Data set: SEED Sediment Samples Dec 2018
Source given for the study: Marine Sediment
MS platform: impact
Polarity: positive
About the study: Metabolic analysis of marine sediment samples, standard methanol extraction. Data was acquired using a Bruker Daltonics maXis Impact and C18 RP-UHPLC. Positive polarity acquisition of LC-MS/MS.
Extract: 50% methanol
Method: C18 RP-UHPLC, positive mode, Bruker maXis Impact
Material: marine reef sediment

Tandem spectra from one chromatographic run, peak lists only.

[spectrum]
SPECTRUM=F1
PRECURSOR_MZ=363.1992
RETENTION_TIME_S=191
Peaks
362.2416  4443, 363.1997  10000, 363.2442  993

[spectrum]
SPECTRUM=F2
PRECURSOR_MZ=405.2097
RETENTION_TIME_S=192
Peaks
405.1322  86, 405.2092  10000

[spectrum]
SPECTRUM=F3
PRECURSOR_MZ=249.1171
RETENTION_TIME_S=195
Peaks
100.9903  4165, 119.0011  1080, 126.0427  1097, 139.0518  2340, 145.0172  7827
152.0572  776, 161.0643  5439, 163.0280  5967, 174.0725  1197, 181.0381  1240
183.0777  3145, 189.0440  10000, 205.0910  4204, 207.0538  6621, 227.1034  4751
233.0700  9346, 234.0735  1222, 249.1166  2815

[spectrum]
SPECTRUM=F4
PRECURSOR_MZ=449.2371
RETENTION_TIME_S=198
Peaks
177.0706  168, 449.2359  10000

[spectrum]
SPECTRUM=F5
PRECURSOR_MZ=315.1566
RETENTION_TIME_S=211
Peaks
100.9911  1355, 139.0516  1187, 145.0174  4150, 161.0651  2849, 163.0279  3364
174.0719  1931, 183.0774  1967, 189.0433  5698, 196.0854  2053, 207.0546  4619
218.0984  2233, 233.0697  9053, 249.1180  1388, 251.0798  4939, 271.1302  1880
277.0953  4990, 293.1427  3767, 315.1560  10000

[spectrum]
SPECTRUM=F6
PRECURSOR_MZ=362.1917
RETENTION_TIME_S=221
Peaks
89.0597  2155, 145.0186  889, 161.0663  465, 163.0290  930, 177.1125  824
181.0368  500, 196.0853  453, 233.0687  2096, 251.0794  1077, 277.0893  506
303.1090  447, 359.6878  1000, 362.1918  10000

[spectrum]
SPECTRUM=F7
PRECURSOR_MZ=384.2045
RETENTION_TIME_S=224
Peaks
89.0601  573, 133.0852  750, 145.0152  126, 174.0734  126, 177.1101  389
183.0791  169, 189.0454  252, 190.0437  140, 207.0524  382, 233.0719  381
240.1137  130, 251.0796  170, 277.0951  366, 359.6824  161, 381.1933  134
381.6965  583, 382.1954  199, 384.2039  10000

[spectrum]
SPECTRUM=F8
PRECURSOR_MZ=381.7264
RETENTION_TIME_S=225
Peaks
89.0596  10000, 133.0875  6309, 144.0757  1925, 145.0186  4089, 152.0601  1890
161.0646  3369, 174.0697  3334, 177.1125  4554, 189.0442  6051, 196.0858  3385
207.0551  1994, 218.0980  1839, 233.0718  7268, 251.0823  3318, 271.1357  1736
277.0979  5277, 359.1788  4589, 359.6832  2148

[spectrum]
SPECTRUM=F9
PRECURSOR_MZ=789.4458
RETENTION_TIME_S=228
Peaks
787.4402  101, 789.4453  10000

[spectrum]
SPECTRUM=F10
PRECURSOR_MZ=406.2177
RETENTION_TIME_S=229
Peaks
89.0592  680, 133.0822  661, 163.0264  680, 177.1132  401, 233.0673  590
251.0824  378, 403.2127  538, 403.7141  1199, 406.2189  10000

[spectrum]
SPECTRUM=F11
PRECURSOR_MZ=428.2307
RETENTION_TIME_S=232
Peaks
89.0585  497, 124.0815  206, 133.0856  817, 189.0444  288, 233.0690  468
277.0944  431, 375.2001  227, 403.2158  214, 425.2227  1218, 425.7242  1318
426.2293  211, 428.2305  10000

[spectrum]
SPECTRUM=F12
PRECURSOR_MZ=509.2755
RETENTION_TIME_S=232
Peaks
89.0587  117, 133.0852  165, 233.0706  82, 277.0952  117, 305.1593  96
349.1851  221, 361.1864  95, 393.2071  203, 405.2055  101, 437.2372  168
449.2329  90, 450.2415  100, 481.2595  158, 493.2629  145, 506.2670  1082
506.7688  831, 507.2673  371, 509.2743  10000
